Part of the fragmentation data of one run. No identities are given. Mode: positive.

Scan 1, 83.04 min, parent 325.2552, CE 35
strong (>30%): 307.2466 269.1854
medium (5-30%): 268.1877 185.1151 171.0905 157.0733
weak (<5%): 289.1104 150.9708 123.0114 121.0720 109.0511 95.0856

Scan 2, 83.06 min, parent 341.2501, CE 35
strong (>30%): 323.2751
weak (<5%): 135.0575 121.0891

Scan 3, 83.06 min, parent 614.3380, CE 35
strong (>30%): 596.4097 595.3723
medium (5-30%): 582.4366 579.3043 572.8245 568.4910 567.6190 541.2551 531.0679 510.2750 509.3784 483.4019 448.7280 413.0186

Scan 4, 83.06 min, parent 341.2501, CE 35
strong (>30%): 325.2906 324.2879
medium (5-30%): 314.3860 307.3051
weak (<5%): 247.2659

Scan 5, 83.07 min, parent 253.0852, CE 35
strong (>30%): 235.0868 151.0990
medium (5-30%): 238.1894 231.9179 224.9581 210.9306 209.1350 197.1930 185.0959 160.9053 152.1184 133.0634 128.9409
weak (<5%): 175.1917

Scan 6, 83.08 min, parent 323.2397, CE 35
strong (>30%): 305.2733
medium (5-30%): 295.1913 267.2625 245.2025 197.1701 183.0751 171.0618 169.0298 149.1730 135.0961 121.0787 109.0280 107.0822 105.0519

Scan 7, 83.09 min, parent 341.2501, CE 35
strong (>30%): 323.2670
medium (5-30%): 247.3123
weak (<5%): 149.0763 135.0979 121.0744

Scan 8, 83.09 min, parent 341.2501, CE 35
strong (>30%): 325.2859 324.3183
medium (5-30%): 307.3058
weak (<5%): 247.0941

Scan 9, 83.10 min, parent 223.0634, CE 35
strong (>30%): 207.0179
medium (5-30%): 208.9527
weak (<5%): 152.1080

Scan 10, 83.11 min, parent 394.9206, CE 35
strong (>30%): 377.3083 348.3364
medium (5-30%): 378.9083 375.7705 358.3865 349.3753 341.2875 337.4078 323.3042 301.3151 283.1734 265.2621
weak (<5%): 299.8120 267.1038

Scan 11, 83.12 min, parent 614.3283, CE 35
strong (>30%): 596.7330 595.4050 567.9089
medium (5-30%): 605.2700 590.9440 581.6440 579.0714 578.1279 569.2019 565.0284 553.4800 539.2197 454.6755 270.1833

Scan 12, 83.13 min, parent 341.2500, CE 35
strong (>30%): 325.2686 324.3119
medium (5-30%): 314.3570 307.2939

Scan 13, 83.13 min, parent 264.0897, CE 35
strong (>30%): 246.2774 245.2036 223.0767
medium (5-30%): 251.9159 249.0710 229.1223 228.2421 217.9328 150.1744 136.9945 136.0595 124.1064 117.9970 110.0224

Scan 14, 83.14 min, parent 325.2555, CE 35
strong (>30%): 307.3525 269.1955
medium (5-30%): 306.7056 268.2122 247.2432 170.9734
weak (<5%): 278.9706 223.0731 213.1812 185.0265 157.0991 142.9592 95.0521

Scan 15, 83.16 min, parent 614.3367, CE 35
strong (>30%): 597.3946 596.7326 595.7872
medium (5-30%): 582.3998 579.2585 568.6577 567.6695 555.3117 553.4993 521.1888 508.2877 415.0992 369.2957 254.9948

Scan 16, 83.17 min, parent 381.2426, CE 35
strong (>30%): 364.3314 363.2924

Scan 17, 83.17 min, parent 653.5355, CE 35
strong (>30%): 635.6417 634.8538
medium (5-30%): 407.0524
weak (<5%): 644.0009 612.7536 611.7720 591.4147 401.4568 387.0962 385.2285 323.3391 313.1371

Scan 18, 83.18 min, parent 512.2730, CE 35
strong (>30%): 495.4529 494.4810 493.6617
medium (5-30%): 503.7177 503.0117 496.8502 486.3233 480.5430 476.1290 466.2700 451.4148 438.2223 384.1731 366.2913

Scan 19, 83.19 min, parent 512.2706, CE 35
strong (>30%): 503.4498 495.5583 494.4646 493.3739
medium (5-30%): 508.8243 471.8170 470.9964 468.8098 463.4024 452.8253 444.1552 394.7888 209.1353 199.0149

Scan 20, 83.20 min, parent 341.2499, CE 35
strong (>30%): 324.3141 323.2950
medium (5-30%): 247.2673
weak (<5%): 217.1356 160.9581 149.1141 146.9769 135.0833 121.0154

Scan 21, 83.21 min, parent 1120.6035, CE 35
strong (>30%): 1102.8591 1102.1748 1092.8518 1084.9375 937.8428 910.5712 689.5414 681.8815
medium (5-30%): 1088.6506 1076.2535 990.2067 949.8752 926.1451 890.2920

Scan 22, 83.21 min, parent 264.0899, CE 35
strong (>30%): 255.2643 248.9994 246.2881 221.8863 200.8705 149.1723 147.1218
medium (5-30%): 247.0620 244.2192 234.1780 202.0380 194.1176 188.9559 167.1422

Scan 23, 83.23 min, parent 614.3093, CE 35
strong (>30%): 604.9700 596.3464 595.7433 578.7869 568.6518 567.4970
medium (5-30%): 597.3807 583.3395 573.3545 552.6364 521.2946 520.1663 331.3528 311.1949

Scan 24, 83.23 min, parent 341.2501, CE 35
strong (>30%): 324.2755 323.2993
medium (5-30%): 247.2751
weak (<5%): 217.1729 161.0207 149.1030 147.0053 135.0815 121.0548 108.9332

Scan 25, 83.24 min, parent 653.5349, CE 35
strong (>30%): 635.7549
medium (5-30%): 634.8881
weak (<5%): 595.6691 593.8289 403.4253 323.3068

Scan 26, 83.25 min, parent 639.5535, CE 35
strong (>30%): 621.8123 621.0226
medium (5-30%): 622.6854 618.6703 611.6107 609.2931 579.6888 407.0649 404.9414 389.3793 387.3162 371.2614 313.2426 312.3373

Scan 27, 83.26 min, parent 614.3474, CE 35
strong (>30%): 597.5587 596.4169 595.4330 567.6504 557.4131
medium (5-30%): 604.6849 582.5846 578.7509 558.1183 555.3986 552.4303 509.6019 506.2595 268.8614

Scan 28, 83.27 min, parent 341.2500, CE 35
strong (>30%): 324.2929 323.2449
medium (5-30%): 247.2462 135.0277
weak (<5%): 231.1588 161.0581 149.0670 147.0099 121.0937 108.9634

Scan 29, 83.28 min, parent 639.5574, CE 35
strong (>30%): 621.3878
medium (5-30%): 611.6096 602.8249 593.2866 579.5446 575.5858 406.9139 389.3577 387.2182 371.2740 369.3399 205.1197
weak (<5%): 629.5823 582.2801

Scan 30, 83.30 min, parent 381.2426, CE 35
strong (>30%): 363.2665

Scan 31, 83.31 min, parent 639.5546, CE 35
strong (>30%): 621.5309
medium (5-30%): 622.3885 620.8254 611.0666 608.1378 603.6069 407.0198 389.3364 388.2781 387.3271 370.7934 369.4576 313.2299 255.2215

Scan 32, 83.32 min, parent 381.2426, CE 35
strong (>30%): 364.2665 363.2523

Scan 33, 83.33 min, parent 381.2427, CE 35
strong (>30%): 363.2864

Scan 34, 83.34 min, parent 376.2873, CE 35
strong (>30%): 359.2687 358.3823 341.3041 337.9460 327.1918 313.3138
medium (5-30%): 353.1543 348.6937 334.9987 330.1548 269.1075 261.2214 207.2367 143.1041

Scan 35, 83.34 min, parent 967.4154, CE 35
strong (>30%): 949.5510 948.8942 922.2360 920.8937 912.8419 698.0601 685.7173 684.9202 683.9418
medium (5-30%): 926.4139 923.4969 909.6035 702.7709 481.4286

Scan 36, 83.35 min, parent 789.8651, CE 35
strong (>30%): 772.5544 771.6003 766.3087 753.2749 743.1580 730.1517 666.4062 663.9051 390.8636
medium (5-30%): 743.8782 727.5621 618.1909 615.4345 533.2522

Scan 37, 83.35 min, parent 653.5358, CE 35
strong (>30%): 635.7130 635.0922
medium (5-30%): 630.5720 443.4673
weak (<5%): 636.7548 625.3207 617.5666 528.8315 467.4562 439.4999 401.3139 323.3509

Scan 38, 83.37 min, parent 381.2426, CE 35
strong (>30%): 363.2765

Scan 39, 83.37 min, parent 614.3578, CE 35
strong (>30%): 597.4722 596.4896 595.6939 567.4121
medium (5-30%): 581.6043 578.7233 573.3920 572.5130 569.3833 553.3748 539.3525 498.4297 492.3190 314.0734

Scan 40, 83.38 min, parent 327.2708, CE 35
strong (>30%): 310.2419 309.2427
medium (5-30%): 249.1906 213.1915 129.0542
weak (<5%): 300.3468 299.3450 292.2513 282.2606 228.2246 227.1299 214.2203 143.0882 111.0569

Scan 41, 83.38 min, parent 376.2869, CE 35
strong (>30%): 367.2785 359.2389 358.2848 357.3018 334.7234 300.0096
medium (5-30%): 352.7897 340.1834 339.2241 338.2259 331.6794 327.3041 318.1450 316.9678

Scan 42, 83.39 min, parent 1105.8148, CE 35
strong (>30%): 1088.1624 1087.2406 1070.9343 1049.6282 1033.5854 973.3135 868.6766 795.7238 757.4716 693.6395 679.5097
medium (5-30%): 1094.5306 774.9709 621.5817

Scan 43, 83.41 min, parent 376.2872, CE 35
strong (>30%): 366.8973 359.1811 358.2944 357.6801 341.3614 340.3242 335.0783 327.0525 313.2496
medium (5-30%): 362.2950 355.1628 349.3369 339.1224 199.0827

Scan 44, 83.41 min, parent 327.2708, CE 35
strong (>30%): 310.2440
medium (5-30%): 309.2531 250.2319
weak (<5%): 292.2869 282.3119 249.1206 227.2759 214.1711 212.9177 155.0792

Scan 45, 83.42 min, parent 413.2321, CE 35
strong (>30%): 395.3821
medium (5-30%): 404.2926 397.2001 394.4864 353.3926 339.8287 325.1831 319.3483 301.3240 298.3489 297.1546 269.2214 265.1651 227.1587

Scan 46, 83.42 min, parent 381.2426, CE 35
strong (>30%): 365.1799
medium (5-30%): 341.8414

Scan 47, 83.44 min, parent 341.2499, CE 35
strong (>30%): 323.2653
weak (<5%): 147.0801 135.1564 121.0739

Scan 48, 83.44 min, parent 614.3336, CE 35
strong (>30%): 597.1118 596.3421 595.1770
medium (5-30%): 590.9938 581.8439 578.4464 573.2332 569.5349 567.6357 549.5668 517.3671 462.8709 363.2645 307.3205

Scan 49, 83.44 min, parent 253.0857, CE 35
strong (>30%): 235.0770 150.9555
medium (5-30%): 239.0887 238.1199 225.1717 217.1851 212.0179 211.1142 197.1098 195.0689 177.0516 152.0934 128.9930 118.9790

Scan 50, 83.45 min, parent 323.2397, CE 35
strong (>30%): 305.2121
medium (5-30%): 295.2198 227.2510 197.0539 183.1566 171.1342 169.1159 167.1254 163.1855 157.1027 149.0962 135.0927 121.1273 105.0497

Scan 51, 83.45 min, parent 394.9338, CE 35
strong (>30%): 377.3734 376.3708 348.3359
medium (5-30%): 386.2738 354.0858 353.1112 349.3611 337.3817 301.2733 293.3420 291.3614 227.1317 225.1727
weak (<5%): 358.6763

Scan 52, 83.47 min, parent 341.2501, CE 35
strong (>30%): 323.3178
medium (5-30%): 247.2633 135.1556
weak (<5%): 121.0265

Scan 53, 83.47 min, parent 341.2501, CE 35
strong (>30%): 325.2902 324.2965
medium (5-30%): 314.3713
weak (<5%): 307.3110 247.1760

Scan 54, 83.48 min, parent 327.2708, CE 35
strong (>30%): 310.2721 309.2955
weak (<5%): 292.3068 282.2906 250.3017 228.1814 214.1862 213.2383 143.0818 129.0179 96.8845

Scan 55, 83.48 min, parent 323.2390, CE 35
strong (>30%): 305.2629 247.2608 245.2935
medium (5-30%): 287.2028 281.2617 265.1900 197.1208 183.0649 148.9928 142.8920 135.0723 121.0728 108.9929 105.0601

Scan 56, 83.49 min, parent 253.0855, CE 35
strong (>30%): 235.1126 151.0275
medium (5-30%): 238.1169 232.1256 225.1868 217.1921 211.0821 207.1004 197.0810 195.0616 192.9859 171.0692 152.0663 128.8906

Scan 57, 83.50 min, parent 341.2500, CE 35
strong (>30%): 323.3638
weak (<5%): 147.0494 135.0415 121.0870

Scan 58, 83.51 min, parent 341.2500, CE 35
strong (>30%): 325.2685 324.3018
medium (5-30%): 307.3819
weak (<5%): 248.2838 247.2855

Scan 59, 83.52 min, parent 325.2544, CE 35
strong (>30%): 307.2050 269.1738
medium (5-30%): 268.1351 247.2343 185.1162 171.1118 157.0549
weak (<5%): 289.2196 213.1336 142.9837 108.9694

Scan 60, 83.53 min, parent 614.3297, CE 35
strong (>30%): 596.9808 596.1088
medium (5-30%): 581.6487 578.2275 575.6128 567.7067 555.1348 553.6960 551.4100 529.1425 409.2568 394.1573 307.1523 264.9692

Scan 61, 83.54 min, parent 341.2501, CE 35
strong (>30%): 325.2845 324.3239
medium (5-30%): 314.3344 307.3332
weak (<5%): 323.7078 315.3380 248.2883 247.2584 135.1096

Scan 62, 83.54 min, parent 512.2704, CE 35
strong (>30%): 495.4578 494.3452 493.5190 466.2490 451.6848
medium (5-30%): 483.5748 482.5273 470.0403 450.0508 440.4190 432.3807 426.3217 281.2835 267.2001

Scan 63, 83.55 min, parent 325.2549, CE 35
strong (>30%): 307.3227 269.1940
medium (5-30%): 268.2620 157.0381
weak (<5%): 283.1301 279.2628 249.2487 213.1986 197.1510 181.1285 171.1524 169.1772 135.1470 109.0587

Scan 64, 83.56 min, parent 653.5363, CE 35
strong (>30%): 636.5903 635.6060
medium (5-30%): 637.4908 401.1037 323.3233
weak (<5%): 608.0647 389.3038

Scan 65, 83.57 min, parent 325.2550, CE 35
strong (>30%): 307.2397 269.1704
medium (5-30%): 268.2164 247.2673 171.0702
weak (<5%): 297.1837 289.2875 169.0569 156.9958 95.0694

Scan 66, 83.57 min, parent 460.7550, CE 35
strong (>30%): 443.3657 442.3626 415.1638 397.2837
medium (5-30%): 440.3614 429.3347 425.0658 423.9937 417.7234 414.2827 406.7914 398.4717 333.2822 193.1002

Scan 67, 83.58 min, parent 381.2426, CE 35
strong (>30%): 365.3845
medium (5-30%): 364.3539 341.7006
weak (<5%): 355.2852 325.3198 271.3302

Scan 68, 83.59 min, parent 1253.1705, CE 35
strong (>30%): 1234.2007 1228.0393 1164.3684 919.6553 855.5990 797.5611 710.9796
medium (5-30%): 1195.0382 1188.2930 1178.3829 1069.8059 711.7336

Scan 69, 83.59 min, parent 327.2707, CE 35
strong (>30%): 311.2991
medium (5-30%): 310.2672 283.1174 269.2113 253.0780 251.1658 249.2598 215.1940
weak (<5%): 297.2823 292.7421 287.2327 241.0002

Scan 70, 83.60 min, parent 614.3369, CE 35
strong (>30%): 596.4277 595.6564 578.3731
medium (5-30%): 605.6634 597.2126 586.5942 581.6460 573.0236 569.0347 568.2903 567.5280 495.5676 341.9031 241.2549

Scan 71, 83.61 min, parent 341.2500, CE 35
strong (>30%): 324.3826 323.2780
medium (5-30%): 247.3075 135.1243
weak (<5%): 231.1636 161.0078 149.0840 147.0042 121.0128 109.0923

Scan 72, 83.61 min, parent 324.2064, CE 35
strong (>30%): 268.1750
weak (<5%): 212.1209

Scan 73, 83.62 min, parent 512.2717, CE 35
strong (>30%): 494.3127 493.5994 466.3751
medium (5-30%): 495.3594 491.6759 482.4908 477.5735 470.8222 452.7856 452.0903 368.0887 338.3940 325.7451 263.1350

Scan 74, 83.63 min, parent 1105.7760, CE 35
strong (>30%): 1089.4060 1088.2935 1080.2687 1060.0520 1032.3125 1030.7531 1026.2610 966.0026 964.0216 857.1427 854.7891 795.8023 563.5990 443.2840

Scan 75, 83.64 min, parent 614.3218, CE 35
strong (>30%): 596.4929 595.6442 567.6362
medium (5-30%): 605.0201 604.2803 597.5135 593.3366 581.5237 553.4207 533.3263 527.2514 509.4737 463.9821 358.6849

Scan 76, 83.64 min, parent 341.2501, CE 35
strong (>30%): 324.3117 323.2935
medium (5-30%): 314.3705 247.2891 134.9913
weak (<5%): 161.0654 149.1682 147.0053 121.0842

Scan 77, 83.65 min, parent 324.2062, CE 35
strong (>30%): 268.1559

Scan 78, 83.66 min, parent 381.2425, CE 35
strong (>30%): 363.3042
medium (5-30%): 364.3285

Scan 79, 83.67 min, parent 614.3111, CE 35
strong (>30%): 597.4077 596.3707 595.5545 581.6916 568.3740 567.4046
medium (5-30%): 605.6910 604.6109 584.9185 560.9659 553.5710 521.3261 425.1870 307.3507

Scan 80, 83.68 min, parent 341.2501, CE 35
strong (>30%): 324.3033 323.2605
medium (5-30%): 247.1363 135.0639
weak (<5%): 161.0191 146.9727 120.9980

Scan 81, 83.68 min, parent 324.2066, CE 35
strong (>30%): 268.1521
weak (<5%): 212.1312

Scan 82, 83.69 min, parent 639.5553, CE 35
strong (>30%): 621.4633
medium (5-30%): 622.2704 620.7031 611.5456 579.5701 407.1144 389.3573 371.2087
weak (<5%): 609.9714 607.6212 369.3446 297.2655 254.7983 191.0728

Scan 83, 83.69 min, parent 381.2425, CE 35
strong (>30%): 364.3093 363.2698

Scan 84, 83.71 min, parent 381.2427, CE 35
strong (>30%): 363.2717

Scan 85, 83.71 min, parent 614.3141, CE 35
strong (>30%): 596.5319 595.8901 590.5000 568.4128 567.5644
medium (5-30%): 597.2321 582.6860 581.7565 555.1159 547.3489 497.0532 480.9225 309.3742 221.0573

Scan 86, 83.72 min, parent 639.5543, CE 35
strong (>30%): 621.3290 389.4600
medium (5-30%): 622.4404 592.8811 387.0052 371.3793 255.2056
weak (<5%): 603.0789 551.3404 519.9302 404.8334 397.1783 369.1578 190.9243

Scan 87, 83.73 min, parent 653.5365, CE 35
strong (>30%): 635.6542
medium (5-30%): 636.3879 634.7894 401.1312
weak (<5%): 455.3401 406.8560 403.2491 323.3737

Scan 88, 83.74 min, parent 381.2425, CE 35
strong (>30%): 363.2620

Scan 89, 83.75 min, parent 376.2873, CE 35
strong (>30%): 366.8924 360.1882 359.1496 348.6660 341.3296 335.0751 330.1432 327.1818 316.2411 287.2350 276.2112 225.2465 168.9833 140.8958

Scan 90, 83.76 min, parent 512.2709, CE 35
strong (>30%): 494.6030 493.4985 451.2448
medium (5-30%): 502.7104 495.3061 484.9660 476.3841 472.3098 466.3205 455.6549 441.9062 417.9525 342.1556 324.3962

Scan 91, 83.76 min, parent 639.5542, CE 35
strong (>30%): 621.4949 389.3058
medium (5-30%): 622.4796 620.6633 616.3578 611.4479 592.9472 564.9660 553.4127 407.1187 387.2479 371.2787 353.3422 341.3643

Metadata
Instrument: LTQ-FT (Thermo Fisher Scientific)
Sample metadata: blank injection
Project: LC-MS analysis of parsley
